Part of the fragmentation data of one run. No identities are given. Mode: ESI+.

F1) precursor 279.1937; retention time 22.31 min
149.013:100 96.080:92 214.110:69 120.983:35

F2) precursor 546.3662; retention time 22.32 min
289.227:100 290.232:46 371.222:36 109.106:35 107.082:34 415.243:31 95.076:30 503.299:28 111.114:26 117.067:23 133.093:23 459.271:20 430.269:19 283.160:19 530.381:18 544.326:16 283.247:16 289.122:15

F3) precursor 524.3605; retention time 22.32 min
270.030:100 522.350:86 271.034:39 327.196:38 524.353:27 266.218:25 105.064:22 279.186:22 144.043:22 133.078:20 283.164:20 473.314:20 462.262:18 291.224:15 409.299:13 115.048:13 342.262:13 379.301:13

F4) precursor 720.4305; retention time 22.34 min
441.343:100 395.321:75 442.344:62 263.072:53 718.518:53 429.269:39 347.245:36 717.341:34 349.234:32 423.309:32 399.344:28 411.246:28 301.166:28 593.385:27 145.098:26 101.017:25 474.241:24 299.262:24

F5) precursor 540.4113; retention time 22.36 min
292.055:100 538.338:77 537.362:71 307.220:68 109.121:43 336.307:40 426.088:40 279.181:40 273.096:38 316.075:38 372.376:38 157.117:36 523.377:36 310.160:35 407.281:35 96.084:35 269.169:35 509.086:35

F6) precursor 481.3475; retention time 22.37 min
481.344:100 479.406:16 279.175:6 465.295:6 467.375:5 353.249:4 105.030:4 379.151:4 326.064:4 297.193:4 307.219:4 371.241:4 327.209:3 444.314:3 433.299:3 344.200:3 367.284:3 287.267:3

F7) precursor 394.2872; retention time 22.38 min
110.058:100 392.315:87 105.037:68 307.209:61 377.301:41 290.219:31 294.118:28 291.088:27 351.265:25 360.212:25 109.095:25 347.138:24 333.173:23 320.288:22 146.012:20 159.196:20 378.347:20 330.101:19

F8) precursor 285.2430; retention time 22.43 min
95.081:100 105.072:100 107.084:57 109.098:50 91.048:40 133.097:39 119.081:37 111.114:36 123.103:23 97.086:23 121.097:18 137.104:15 151.111:15 149.135:14 110.106:13 106.073:12 179.150:12 249.213:10

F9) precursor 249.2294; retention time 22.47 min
95.078:100 109.096:95 105.067:82 113.038:65 107.085:58 130.037:53 93.063:46 117.063:46 97.059:44 96.081:40 91.050:39 112.029:35 108.094:32 133.096:30 173.069:27 119.078:23 121.092:22 118.983:2

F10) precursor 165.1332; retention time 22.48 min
105.067:100 106.064:38 102.669:12 121.084:7

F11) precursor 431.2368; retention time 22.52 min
431.240:100 95.091:12 109.075:11 291.188:10 115.107:8 311.213:7 413.326:7 303.230:7 97.066:7 332.189:7 412.344:7 413.242:7 429.346:7 263.117:6 317.212:6 312.283:6 277.197:5 307.223:5

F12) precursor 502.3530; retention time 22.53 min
327.200:100 415.266:79 459.271:79 273.212:77 283.173:69 105.066:68 133.083:62 103.049:61 500.349:52 307.218:44 107.069:39 322.234:36 375.255:36 467.371:36 129.030:35 91.054:34 147.077:34 445.282:34

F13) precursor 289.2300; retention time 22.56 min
289.227:100 271.236:5 233.177:5 287.723:4 93.065:3 107.071:3 146.107:3 122.038:3 247.174:3 111.139:2 287.233:2 269.194:2 91.048:2 270.074:2 137.135:1 286.885:1 177.853:1

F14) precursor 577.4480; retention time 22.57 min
289.226:100 290.227:23 283.262:11 291.231:8 557.365:4 411.257:4 575.322:3 121.037:3 287.191:3 109.099:3 307.224:3 559.307:2 335.269:2 531.304:2 97.082:2 290.090:2 293.182:2 330.230:2

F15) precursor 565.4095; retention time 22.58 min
565.403:100 563.401:5 289.228:5 111.118:4 307.217:4 144.040:3 290.229:3 377.214:2 385.160:2 323.165:2 448.745:2 469.341:2 348.147:2 432.038:2 157.105:2 530.355:2 353.315:2 380.207:2

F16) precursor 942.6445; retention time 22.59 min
543.178:100 481.316:98 691.265:92 518.311:85 657.379:85 464.081:80 588.399:79 782.237:79 474.030:77 503.240:77 626.588:69 355.193:67 658.390:67 942.643:67 594.221:66 609.375:64 347.230:62 627.172:62

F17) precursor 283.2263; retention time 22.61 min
107.097:100 266.213:97 265.213:70 121.099:47 124.118:45 147.116:45 109.082:44 130.061:42 92.057:40 122.108:40 125.077:36 110.024:33 283.228:31 266.970:28 117.065:15 264.973:11 96.095:8 264.779:7

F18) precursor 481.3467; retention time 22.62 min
481.346:100 411.324:16 429.335:8 307.217:5 412.331:4 133.084:3 327.208:3 393.315:3 479.306:3 283.175:2 299.182:1 95.081:1 279.207:1 357.193:1 107.075:1 289.226:1 124.095:1 217.087:1

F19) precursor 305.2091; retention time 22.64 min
305.207:100 91.050:5 287.206:5 111.117:4 303.206:4 95.077:3 289.245:3 105.063:3 289.323:3 284.074:2 286.076:2 287.318:1 288.094:1 286.841:1

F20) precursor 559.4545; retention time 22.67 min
270.035:100 267.236:52 105.068:44 97.102:33 121.096:33 109.104:31 123.105:30 557.256:26 291.250:21 269.220:21 523.419:19 557.366:19 525.410:17 113.084:17 298.234:16 292.244:16 366.888:16 439.141:16

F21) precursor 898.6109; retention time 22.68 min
501.278:100 370.133:94 448.243:77 427.189:74 172.107:73 617.425:70 279.194:64 305.196:64 766.308:64 330.188:62 767.304:62 311.149:61 386.202:61 615.388:59 492.267:58 493.380:58 582.512:58 482.350:56

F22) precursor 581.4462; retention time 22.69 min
291.244:100 292.245:28 289.224:23 290.233:9 579.423:5 309.236:4 295.178:3 292.899:3 331.201:3 355.264:3 388.144:3 281.204:2 115.061:2 310.233:2 261.157:2 293.184:2 335.214:2 523.147:2

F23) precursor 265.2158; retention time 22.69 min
98.980:100 107.082:60 108.083:57 91.056:37 117.014:20 183.053:19 239.899:8

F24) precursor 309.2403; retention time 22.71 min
263.226:100 107.043:90 117.068:85 293.257:81 92.049:75 291.234:75 109.061:68 147.988:68 121.099:59 116.072:54 91.053:53 307.239:42 251.162:37 289.228:37 123.975:29 133.112:24 146.941:22 307.093:22

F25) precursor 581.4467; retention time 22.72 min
291.243:100 292.241:27 289.224:24 290.231:6 579.395:5 309.229:5 310.240:4 311.214:4 355.261:4 293.211:4 293.125:3 529.392:3 122.097:3 130.037:3 325.240:3 549.307:3 436.357:3 437.406:3

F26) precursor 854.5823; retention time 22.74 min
567.418:100 568.423:54 838.547:50 854.572:45 331.226:29 310.069:24 273.141:21 356.135:20 756.478:20 512.371:20 402.336:19 95.042:19 343.255:19 748.353:19 311.280:18 537.261:18 460.443:17 449.205:16

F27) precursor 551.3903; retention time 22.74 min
551.386:100 309.233:4 549.356:3 292.184:2 267.094:2 291.236:2 534.287:2 96.896:2 514.390:2 533.301:1 395.241:1 459.256:1 493.295:1 258.264:1 98.977:1 471.305:1 91.053:1 253.156:1

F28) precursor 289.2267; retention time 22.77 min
289.227:100 271.218:1 103.029:1 107.017:1 121.040:1 133.035:1 139.106:1 120.045:1 99.030:1 111.116:1 214.185:1 130.061:1 135.054:1

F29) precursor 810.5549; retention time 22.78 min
793.503:100 794.512:90 512.366:81 567.409:77 525.345:61 177.172:48 526.209:47 566.310:47 511.343:46 565.367:45 795.535:45 358.193:44 550.188:44 275.224:42 339.137:41 101.019:40 307.171:40 566.615:39

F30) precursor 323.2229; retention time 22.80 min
323.222:100 307.241:46 98.981:20 121.098:20 275.290:19 305.159:19 105.033:19 122.019:18 167.062:16 265.087:16 124.121:16 271.206:15 93.062:14 261.173:14 122.081:12 50.939:12 321.224:11 133.116:9

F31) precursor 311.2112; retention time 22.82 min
311.210:100 107.083:5 293.246:4 95.080:4 286.144:4 121.089:3 234.230:3 309.262:3 92.059:3 141.148:3 111.116:3 277.212:3 95.883:2 291.164:2 294.190:2 293.014:2 235.828:1 282.879:1

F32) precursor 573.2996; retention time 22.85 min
289.228:100 573.302:29 290.228:13 571.365:4 269.240:3 133.099:3 291.234:3 289.077:2 328.120:2 353.224:2 281.233:2 570.443:2 311.230:2 271.242:2 553.437:2 95.083:2 100.113:2 351.277:2

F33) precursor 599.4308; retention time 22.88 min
311.208:100 312.212:22 352.236:12 309.237:11 289.229:11 597.364:6 310.232:5 313.217:5 353.239:4 315.174:2 270.032:2 139.081:2 309.360:2 345.195:2 326.268:1 275.199:1 329.220:1 290.226:1

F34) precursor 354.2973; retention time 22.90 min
311.207:100 312.210:33 313.214:12 91.050:10 324.310:6 352.243:5 271.248:5 311.989:5 109.101:4 104.075:4 265.230:4 266.179:4 95.044:4 314.390:4 301.226:3 338.204:3 296.253:3 312.670:3

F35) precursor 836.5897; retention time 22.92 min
379.245:100 482.347:100 475.186:91 504.254:91 446.066:87 366.196:85 402.148:83 551.408:83 388.745:81 571.229:79 820.514:77 697.205:75 486.382:74 532.180:74 555.185:74 281.225:72 522.101:72 589.393:72

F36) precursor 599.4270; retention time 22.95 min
311.212:100 312.216:18 597.407:16 352.229:14 309.225:10 289.235:10 327.291:5 310.250:5 295.229:4 270.030:4 108.059:4 290.233:4 315.206:4 377.279:4 325.214:4 342.294:4 353.253:4 125.094:4

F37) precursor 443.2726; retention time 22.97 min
443.276:100 307.220:20 289.229:6 309.231:4 308.226:2 382.323:2 423.268:2 331.056:2 283.256:2 341.006:2 368.090:2 267.193:2 321.242:1 414.216:1 119.081:1 396.305:1 105.082:1 126.043:1

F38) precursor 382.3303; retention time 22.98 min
105.066:100 106.070:52 380.253:50 338.311:31 132.107:27 345.290:26 337.332:21 231.195:16 379.229:15 108.072:13 344.251:12 347.308:12 111.039:11 128.077:11 96.040:11 273.220:10 278.191:10 326.270:10

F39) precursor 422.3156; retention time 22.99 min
404.308:100 408.246:27 405.307:25 309.222:20 107.084:18 105.065:17 406.301:17 91.050:16 320.099:15 376.185:15 353.231:14 276.191:14 307.197:14 402.299:14 368.329:13 134.962:13 129.007:12 292.113:11

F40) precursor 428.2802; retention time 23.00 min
392.255:100 410.278:85 126.030:54 428.284:51 99.025:33 393.268:28 412.270:25 411.277:23 112.084:22 289.231:20 311.289:20 354.210:18 293.208:17 97.006:16 426.258:14 350.285:13 98.003:13 426.416:13

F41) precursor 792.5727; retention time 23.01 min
792.563:100 775.520:23 776.530:22 395.266:21 422.320:18 309.189:10 505.322:10 401.252:9 520.380:9 314.181:8 409.214:8 504.514:8 117.087:8 532.252:8 340.264:7 700.459:7 444.252:7 407.218:7

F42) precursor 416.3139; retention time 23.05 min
302.103:100 289.221:47 416.315:32 414.365:27 295.215:23 120.072:22 330.151:17 176.081:17 337.302:17 291.191:17 281.025:16 103.046:16 109.001:16 309.145:16 301.108:15 357.120:15 111.112:15 270.074:15

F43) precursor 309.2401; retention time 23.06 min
95.079:100 107.070:67 307.186:54 93.069:49 109.107:49 290.307:46 111.123:44 269.226:43 269.330:38 282.104:38 291.155:35 121.099:34 195.795:32 120.090:31 267.193:31 290.108:31 289.103:30 283.158:29

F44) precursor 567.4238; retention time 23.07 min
567.420:100 565.402:31 271.240:4 101.014:2 311.204:1 309.240:1 289.226:1 270.035:1 281.178:1 340.253:1 107.081:1 339.271:1 393.314:1 415.255:1

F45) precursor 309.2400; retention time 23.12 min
309.237:100 283.170:65 107.080:27 109.098:23 251.230:20 93.066:14 111.078:13 273.249:13 177.155:12 293.159:11 91.043:10 97.059:10 97.106:10 137.127:9 268.195:9 102.066:9 135.116:9 115.113:9

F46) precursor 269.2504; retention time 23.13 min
95.080:100 107.084:75 97.063:65 121.104:63 109.100:57 111.109:56 91.050:45 93.068:42 105.065:31 125.093:23 98.068:18 123.112:17 135.117:17 108.086:15 136.120:13 163.151:11 139.110:11 101.056:11

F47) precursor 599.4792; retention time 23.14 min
313.224:100 309.237:21 354.251:14 314.228:12 291.240:8 310.241:6 355.248:3 311.209:2 292.252:2 315.232:2 312.204:1

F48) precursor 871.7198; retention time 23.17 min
291.244:100 292.247:70 582.483:52 581.478:26 583.486:24 293.248:14 584.484:4

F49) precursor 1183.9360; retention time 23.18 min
313.226:100 603.462:98 604.465:42 893.698:25 314.229:20 894.700:15 605.466:9 354.253:9 895.708:4 315.229:2 355.254:2 1183.928:1 606.469:1

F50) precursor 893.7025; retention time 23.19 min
604.462:100 313.229:79 314.226:57 603.460:42 605.465:40 315.232:26 291.236:19 355.249:18 354.250:17 317.224:13 606.433:9 292.258:6 316.109:5 313.085:5 350.690:5 356.252:5 607.358:5 604.161:4

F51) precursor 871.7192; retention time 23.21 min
291.244:100 292.248:71 582.485:61 581.480:32 583.486:29 293.249:16 584.486:4 294.248:1

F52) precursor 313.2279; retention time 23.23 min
313.226:100 109.099:2 266.239:2 299.155:1 311.277:1 234.215:1 311.088:1 310.830:1 103.049:1 285.172:1

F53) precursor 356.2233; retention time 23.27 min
313.227:100 314.224:49 338.221:36 126.033:33 354.239:29 99.023:24 356.227:8 97.995:5 315.228:3 127.033:3 309.171:3 339.214:3 284.142:3 319.208:3 320.232:3 340.214:2 267.185:2 312.086:2

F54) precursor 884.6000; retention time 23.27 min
292.235:100 291.243:89 305.207:71 307.227:63 291.107:56 281.106:51 456.280:51 121.054:50 288.309:46 454.407:46 243.072:39 258.281:38 524.340:38 533.311:36 327.168:35 354.200:35 307.112:33 306.939:29

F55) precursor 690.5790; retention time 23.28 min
291.243:100 382.329:74 400.340:26 383.330:18 292.247:15 401.339:8 399.323:8 132.096:4 384.330:2 364.323:2 112.072:2 293.237:2 336.331:1 346.313:1 402.336:1

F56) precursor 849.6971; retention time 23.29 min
291.243:100 560.461:56 292.253:38 542.444:34 541.441:29 270.026:28 559.452:23 524.440:16 561.472:8 543.470:7 562.374:7 147.119:6 561.235:6 99.072:6 115.071:5 270.206:5 426.680:5 560.272:5

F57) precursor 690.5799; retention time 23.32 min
291.242:100 382.328:67 400.338:23 383.333:19 292.246:16 401.341:7 399.323:6 132.100:3 384.335:2 364.322:2 402.358:1 293.254:1 381.311:1

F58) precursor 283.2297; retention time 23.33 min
265.214:100 95.080:52 107.085:39 266.211:25 91.050:23 111.075:22 97.059:21 93.061:17 131.087:15 117.073:13 133.095:13 105.066:12 137.090:10 119.085:10 268.117:10 109.107:7 115.049:7 238.788:7

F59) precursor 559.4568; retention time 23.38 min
291.243:100 270.034:77 267.228:64 109.096:56 95.082:35 557.485:33 105.072:30 121.099:21 111.109:21 313.219:21 107.094:18 137.134:16 285.239:15 556.466:15 120.083:13 545.351:13 314.217:12 257.201:11

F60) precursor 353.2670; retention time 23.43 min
313.225:100 353.262:82 121.073:10 291.248:9 351.289:9 311.230:7 103.054:5 293.252:5 309.017:4 93.071:4 126.029:4 104.064:4 319.291:4 314.296:3 125.125:3 333.276:3 313.967:3 331.252:3

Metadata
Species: Bacteria (unidentified marine isolate)
Acquired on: micrOTOF-Q II
Run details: material: bacterial culture extract; extract: ethyl acetate; medium: A1 liquid medium; insecticidal activity class: C; method: C18 reverse phase, ESI positive, micrOTOF-Q II
Project: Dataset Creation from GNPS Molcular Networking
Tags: Marine, Bacteria
MassIVE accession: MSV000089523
